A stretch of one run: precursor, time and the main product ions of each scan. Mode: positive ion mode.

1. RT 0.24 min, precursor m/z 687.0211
     mass intensity
===================
 126.0216       114
 147.0770       205
 148.0027       347
 169.9865       408
 185.9602       201
 188.0696       123
 251.0390       130
 270.0619       158
 273.0185       125
 274.0388       194
 288.0754       261
 295.0037       145
 310.0575       999
 310.9773       125
 312.9698       123
 316.9830       315
 398.0276       222
 420.0205       183
 421.0124       130
 435.0726       142
 441.9954       240
 463.9805       257

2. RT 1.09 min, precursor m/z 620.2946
     mass intensity
===================
 125.9898        57
 269.9384        47
 269.9999        42
 287.9449        60
 289.9430        72
 311.9473        54
 331.9537        99
 351.9593        86
 353.9543        60
 373.9626        57
 393.9697       230
 395.9659        43
 413.9754       137
 415.9728       162
 455.9868       170
 457.9827        45
 475.9936       212
 477.9882       371
 478.9883        52
 540.0054       999
 541.0083       114
 558.0161       309

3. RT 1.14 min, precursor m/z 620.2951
     mass intensity
===================
 125.9926        65
 204.9736        52
 245.9362        51
 269.9358        97
 274.9340        50
 289.9424        56
 290.9266        54
 331.9551       203
 349.9622        55
 351.9605        94
 353.9580        71
 391.9711        51
 393.9700       220
 413.9771       182
 415.9720       133
 455.9880       189
 457.9807        59
 475.9917       217
 477.9900       317
 540.0063       999
 541.0098       100
 558.0179       357

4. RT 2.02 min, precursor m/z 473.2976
     mass intensity
===================
  86.0961       556
 102.0562       220
 110.0722       273
 120.0797       357
 136.0766       236
 150.0501       195
 155.1195       172
 157.1370       170
 171.1141       225
 185.1646       406
 187.1466       268
 196.1428       211
 197.1291       463
 199.1082       180
 201.1242       209
 215.1407       999
 216.1352       175
 229.1181       563
 229.1584       225
 231.1683       172
 243.1317       504
 285.1367       172

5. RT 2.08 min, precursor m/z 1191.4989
     mass intensity
===================
 337.2526       130
 460.2514        43
 462.2665       999
 463.2701       323
 464.2688        90
 478.2614        76
 480.2764       737
 481.2809       210
 496.2687        52
 498.2871       584
 499.2906       174
 500.2890        52
 514.2831        43
 516.2963       136
 517.3002        48
1013.5735       119
1014.5783        75
1031.5861       149
1032.5891        70
1033.5798        35
1111.5416        80
1112.5476        53

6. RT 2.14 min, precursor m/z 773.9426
     mass intensity
===================
 126.0216       480
 128.0188        28
 159.1170        43
 161.1317        41
 199.1495        27
 208.0622        55
 309.2570        33
 319.2413        68
 337.2519       253
 338.2554        51
 355.2603       147
 356.2646        63
 450.2660        43
 462.2659       579
 463.2692       160
 464.2681        55
 480.2764       999
 481.2781       273
 482.2773        87
 483.2772        29
 498.2867       153
 499.2918        48

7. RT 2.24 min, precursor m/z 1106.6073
     mass intensity
===================
 343.1651       119
 344.1679        26
 466.2324        18
 467.2389        36
 468.2451        15
 591.3172       999
 592.3196       312
 593.3302       242
 594.3328        51

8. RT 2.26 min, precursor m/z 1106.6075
     mass intensity
===================
 303.1694        22
 343.1643       152
 344.1688        46
 345.1433        21
 462.2665        62
 463.2705        15
 464.2805        24
 465.2254        15
 466.2307        28
 467.2393        41
 468.2461        28
 469.2556        13
 480.2774        61
 498.2449        15
 498.2909        21
 589.2964        55
 590.3107        14
 591.3168       999
 592.3209       365
 593.3297       245
 594.3351        77
 595.3435        15

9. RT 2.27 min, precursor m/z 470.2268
     mass intensity
===================
 131.0820        22
 133.1021        37
 138.0548        23
 147.1194        35
 159.1173        40
 161.1276        24
 166.0489        40
 169.0813        28
 180.1026        70
 185.1364        30
 193.1224        37
 199.1465        32
 201.1245        24
 213.1628        39
 287.1407        26
 299.1457        29
 317.1523        24
 327.1297        25
 345.1432       999
 346.1449       151
 347.1536        47
 355.2608        63

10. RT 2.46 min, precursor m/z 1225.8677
     mass intensity
===================
 337.2524        43
 338.2546        12
 355.2634       476
 356.2662       103
 357.2689        15
 373.2740       999
 374.2769       231
 375.2794        29
 391.2833       127
 392.2870        28
 817.5801        30
 818.5847        17

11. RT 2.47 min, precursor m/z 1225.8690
     mass intensity
===================
 159.1173        23
 335.2367        34
 337.2527        79
 338.2552        22
 353.2467       192
 354.2496        72
 355.2627       591
 356.2655       173
 371.2574       108
 372.2597        36
 373.2733       999
 374.2761       244
 375.2792        37
 389.2675       193
 390.2710        96
 391.2817       131
 392.2847        38
 407.2775       104
 408.2812        36
 813.5479        28
 814.5542        24
 815.5593        23

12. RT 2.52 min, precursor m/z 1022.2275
     mass intensity
===================
 159.1169        24
 319.2421        14
 337.2524        70
 338.2552        19
 343.2621        16
 355.2632       655
 356.2663       142
 357.2685        18
 373.2739       999
 374.2768       220
 375.2794        31
 391.2840       620
 392.2872       148
 393.2891        22
 817.5802        42
 818.5837        20

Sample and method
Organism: Mus musculus
Mass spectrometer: impact
Study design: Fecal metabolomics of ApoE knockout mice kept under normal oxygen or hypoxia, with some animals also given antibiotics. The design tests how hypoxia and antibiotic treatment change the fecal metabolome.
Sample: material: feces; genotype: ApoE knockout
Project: ApoE-Knockout Mice Hypoxia Antibiotics
